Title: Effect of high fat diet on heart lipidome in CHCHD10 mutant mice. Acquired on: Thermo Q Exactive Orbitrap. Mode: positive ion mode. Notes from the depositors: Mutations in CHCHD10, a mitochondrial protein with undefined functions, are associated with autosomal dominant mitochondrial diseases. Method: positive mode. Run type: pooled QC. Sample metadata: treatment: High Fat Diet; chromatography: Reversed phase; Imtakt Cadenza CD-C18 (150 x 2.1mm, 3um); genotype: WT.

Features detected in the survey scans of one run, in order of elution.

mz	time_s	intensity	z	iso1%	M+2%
823.5659	766	5.1e5	-	-	-
796.5472	766	3.9e5	1	56	-
824.5774	766	1.1e6	1	50	-
850.5926	766	8.5e5	1	57	-
876.7986	767	4.4e5	1	50	-
552.1958	767	3.8e5	-	-	-
802.5938	769	8.2e5	1	51	-
820.5472	769	4.0e5	1	45	-
728.5211	777	9.6e5	-	-	-
809.5144	777	4.8e5	1	34	-
808.5108	778	9.6e5	-	-	-
612.1622	778	6.2e5	1	53	39
729.5245	779	4.7e5	-	-	-
900.5494	784	2.1e6	1	57	17
838.5581	784	6.4e5	1	58	-
843.5126	784	5.0e5	1	54	16
441.2967	784	3.9e5	-	-	-
887.4009	785	6.7e5	-	-	-
970.4914	786	1.5e6	1	78	26
956.4755	786	6.7e5	1	67	21
869.3711	787	2.7e6	1	63	20
891.3525	787	1.7e6	1	60	18
886.3975	787	1.1e6	-	-	-
876.5578	787	6.8e5	1	51	-
908.3297	787	6.4e5	-	-	-
927.5334	787	6.0e5	1	51	-
599.5021	787	5.3e5	1	42	-
881.5127	787	5.3e5	1	56	-
914.4281	787	4.1e5	-	-	-
907.3266	787	1.1e6	-	-	-
703.5087	787	4.2e5	-	-	-
702.5053	790	9.7e5	-	-	-
848.5781	790	5.0e5	1	49	-
816.5516	790	5.6e5	1	52	15
1169.7131	791	4.9e5	1	65	-
312.3253	792	1.6e6	1	21	-
854.5676	792	5.7e5	1	54	-
621.4259	793	7.9e5	1	35	-
599.4448	794	6.1e5	1	34	-
754.5364	795	2.6e6	1	46	-
826.5336	795	1.3e6	1	56	-
573.4287	796	6.8e5	1	39	-
595.4105	798	1.0e6	1	34	7
1153.7185	798	1.0e6	1	63	27
1175.7003	798	6.5e5	1	56	25
717.5527	800	5.5e5	1	41	-
722.5322	800	4.0e5	1	45	13
787.5087	803	1.5e6	1	28	-
831.5708	803	8.2e5	-	-	-
809.4891	803	3.9e5	1	30	-
786.5052	805	3.1e6	-	-	-
808.4853	805	7.6e5	-	-	-
858.5257	807	4.5e5	-	-	-
826.5932	808	6.2e5	-	-	-
800.5176	813	2.0e6	1	51	-
816.4915	815	4.5e5	1	47	-
1179.7339	816	4.2e5	1	61	32
812.5559	818	6.8e5	1	53	94
802.5336	819	3.3e6	1	59	-
876.7960	819	7.4e5	-	-	-
902.8131	819	5.2e5	1	65	-
900.7975	819	5.1e5	-	-	-
874.7814	819	4.3e5	1	62	-
944.5365	819	3.8e5	1	54	-
452.5177	820	1.2e6	1	27	-
961.5264	820	9.0e5	1	55	-
819.5116	820	6.9e5	1	47	17
876.5484	821	9.1e6	1	56	18
892.5223	821	2.4e6	1	53	26
884.5393	821	2.3e6	1	54	20
608.4634	821	2.2e6	1	35	-
907.5226	821	7.0e5	1	29	-
818.5073	822	7.2e5	-	-	-
643.5279	823	6.3e5	1	55	-
824.5782	823	4.6e5	1	57	-
883.5304	825	1.5e6	-	-	-
903.5607	825	1.2e6	1	45	16
920.5832	825	9.0e5	1	49	18
828.5438	825	7.7e5	-	-	-
774.5656	825	4.2e5	1	60	-
900.5570	825	3.9e6	1	55	-
623.5018	825	2.8e6	1	43	10
788.5417	825	1.7e6	1	52	-
599.5019	825	1.4e6	1	50	12
925.5388	825	8.1e5	1	74	19
928.4990	825	5.0e5	1	38	-
771.5148	826	5.4e5	1	43	-
905.5127	827	2.7e6	1	61	-
792.5515	827	6.2e5	1	57	17
793.4969	827	1.3e6	1	47	-
921.4830	827	4.7e5	1	70	-
815.4782	828	3.9e5	-	-	-
882.5890	828	1.5e6	1	21	-
902.5643	828	1.3e6	-	-	-
927.4947	828	7.5e5	-	-	-
836.5198	829	1.7e6	1	53	15
880.5824	830	8.4e6	1	58	-
858.5004	831	4.3e5	-	-	-
697.5236	831	1.4e6	1	42	11
675.5418	832	8.5e6	1	43	11
678.5052	832	2.2e6	1	42	-
931.5282	834	5.7e5	1	57	25
927.5771	835	4.4e5	1	39	-
546.4869	836	4.4e5	-	-	-
826.5334	836	3.9e6	1	53	-
842.5071	836	9.4e5	1	54	-
649.5178	836	5.4e5	1	47	-
1020.7896	836	3.9e5	-	-	-
926.5742	837	8.2e5	-	-	-
337.2727	838	1.2e6	1	23	-
773.5304	839	1.2e6	1	53	-
339.2885	840	1.4e6	1	26	4
795.5128	841	2.2e6	1	50	12
790.5583	841	2.4e6	1	48	-
817.4943	841	8.0e5	1	46	-
762.5050	844	1.4e6	1	48	15
705.5242	845	7.5e5	1	28	-
851.5955	845	3.9e5	-	-	-
739.5142	847	7.1e5	-	-	-
1039.4816	847	3.8e5	-	-	-
808.5105	848	4.4e6	1	37	12
937.5264	848	4.4e6	1	59	15
723.5377	848	3.1e6	1	46	-
910.5057	848	1.3e6	-	-	-
888.6217	848	1.1e6	1	61	-
850.2497	848	9.5e5	3	89	-
800.5784	848	7.2e5	-	-	-
852.2494	848	4.0e5	-	-	-
776.5174	850	1.3e6	1	32	-
953.5017	850	9.5e5	-	-	-
729.5250	850	6.2e5	-	-	-
920.5380	850	3.0e6	1	60	-
434.7605	850	8.1e5	-	-	-
914.5215	850	7.5e5	-	-	-
853.0526	851	4.1e6	-	-	-
849.5431	851	2.3e6	-	-	-
841.5529	851	2.3e6	2	88	-
835.5836	852	2.2e6	-	-	-
728.5226	852	1.7e6	-	-	-
830.4615	853	6.4e6	1	48	-
842.5628	853	1.7e6	-	-	-
768.5530	853	1.1e6	-	-	-
850.0410	854	1.9e6	-	-	-
985.6747	854	1.2e6	1	96	-
705.5513	857	1.6e6	-	-	-
834.5272	858	5.5e6	1	52	21
736.4912	860	1.5e6	1	63	-
826.5913	860	1.1e6	-	-	-
874.6041	863	8.7e5	-	-	-
875.6093	863	8.0e5	-	-	-
881.5123	864	7.8e6	1	53	17
897.4856	864	1.3e6	1	57	-
774.5658	864	1.1e6	1	54	-
903.4928	864	9.7e5	-	-	-
371.3150	865	5.4e6	1	30	-
779.5405	865	3.8e5	-	-	-
802.5347	867	2.3e6	-	-	-
738.5060	867	1.2e6	1	45	-
623.5017	867	6.1e5	1	60	-
810.5949	867	5.5e5	-	-	-
783.5639	870	1.9e6	1	27	-
834.4978	870	8.0e5	1	62	-
737.5778	870	6.6e5	1	54	-
818.5081	870	6.5e5	-	-	-
742.5370	870	5.8e5	1	67	-
827.5988	870	5.0e5	-	-	-
739.3727	870	4.7e5	-	-	-
923.5004	871	2.6e6	1	54	28
930.5139	871	8.5e5	-	-	-
800.5796	871	4.1e5	-	-	-
850.4749	871	3.9e5	1	58	-
820.5828	873	1.4e6	1	55	-
770.5105	873	1.1e6	1	49	-
798.5629	873	8.7e5	1	56	-
624.4823	873	6.8e5	-	-	-
802.5944	873	5.1e5	1	71	-
902.8138	873	5.0e5	-	-	-
339.2886	873	4.9e5	-	-	-
850.5920	873	4.8e5	-	-	-
874.7819	873	4.6e5	-	-	-
762.5410	874	3.5e6	1	46	10
906.5982	874	1.2e6	1	63	-
848.5789	874	5.6e5	-	-	-
840.5743	874	4.9e5	1	50	-
929.5094	875	1.8e6	-	-	-
900.7994	875	4.4e5	1	68	-
826.5343	877	2.9e6	1	54	-
784.4859	877	2.6e6	1	41	17
723.5387	877	7.9e5	1	55	-
842.5059	877	7.8e5	1	60	-
786.5993	877	5.0e5	-	-	-
800.4604	877	4.9e5	1	55	-
688.4896	877	4.7e5	1	56	-
752.5185	878	3.9e6	1	48	-
803.5361	878	1.1e6	-	-	-
768.4921	878	1.1e6	1	38	-
928.5909	878	9.8e5	-	-	-
790.5692	878	5.9e5	1	44	-
819.5109	878	4.1e5	-	-	-
834.5998	880	1.6e6	-	-	-
